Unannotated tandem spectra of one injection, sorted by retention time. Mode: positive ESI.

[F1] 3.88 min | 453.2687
116.0687 28
120.0811 32
146.0590 18
163.0430 15
184.0747 100
197.1269 20
199.1422 17
227.1380 25
234.1246 17
306.2154 26

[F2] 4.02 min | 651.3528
229.1554 40
264.1231 53
311.1754 42
339.1701 47
341.1870 78
359.1975 100
369.1813 66
377.2069 48
387.1921 84
482.2660 43

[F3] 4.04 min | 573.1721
135.1103 10
162.0553 100
163.0398 10
175.0363 17
177.0550 15
190.0448 26
207.0634 35
208.0621 20
229.1222 10
317.1713 9

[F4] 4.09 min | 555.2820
116.0755 4
136.0395 100
137.0481 6
146.0565 4
162.0580 6
215.1373 6
221.1302 12
265.1552 19
511.2566 16
555.2873 10

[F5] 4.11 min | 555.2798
116.0692 10
136.0391 100
147.0439 16
177.0543 8
213.1259 7
221.1254 10
222.1248 7
265.1527 27
267.1671 11
292.1023 8

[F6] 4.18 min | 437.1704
147.0429 33
204.1062 8
291.0705 7
306.0548 12
318.0565 9
349.0686 24
366.0921 9
378.0947 100
379.1023 23
420.1454 34

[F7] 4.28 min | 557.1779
126.0256 17
136.0388 33
146.0591 100
147.0636 17
162.0540 35
174.0553 48
190.0474 16
222.0776 22
337.2477 16
536.2386 16

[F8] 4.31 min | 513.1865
120.0817 3
126.0204 9
144.0843 5
145.0284 26
146.0314 3
177.0546 100
178.0577 13
283.0959 5
337.2513 5
462.2694 7

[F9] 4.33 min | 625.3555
413.9785 4
415.9721 3
455.9910 3
475.9901 5
477.9920 7
540.0019 13
541.0079 5
558.0164 4
622.0292 100
623.0338 33

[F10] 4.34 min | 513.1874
126.0215 23
145.0287 25
177.0544 100
178.0576 7
199.1469 12
209.1314 7
227.1446 9
319.2431 11
337.2534 14
462.2716 9

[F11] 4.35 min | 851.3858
147.0458 10
177.0552 100
178.0560 10
235.1427 29
265.1541 79
266.1579 11
291.1318 9
411.1903 46
441.2030 47
442.2036 16

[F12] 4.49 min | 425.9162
145.0294 6
147.0427 27
177.0541 100
199.1851 6
213.1602 7
227.1753 9
232.1302 6
249.1552 12
279.1692 8
424.2829 5

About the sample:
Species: Mus musculus
Instrument: maXis
Preparation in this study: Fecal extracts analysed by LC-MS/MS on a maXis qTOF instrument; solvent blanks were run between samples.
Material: feces
Method: maXis qTOF, LC-MS/MS
Treatment: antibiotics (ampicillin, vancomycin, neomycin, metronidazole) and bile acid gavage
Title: Antibiotic Mice Gavage Fecal Longitudinal Study
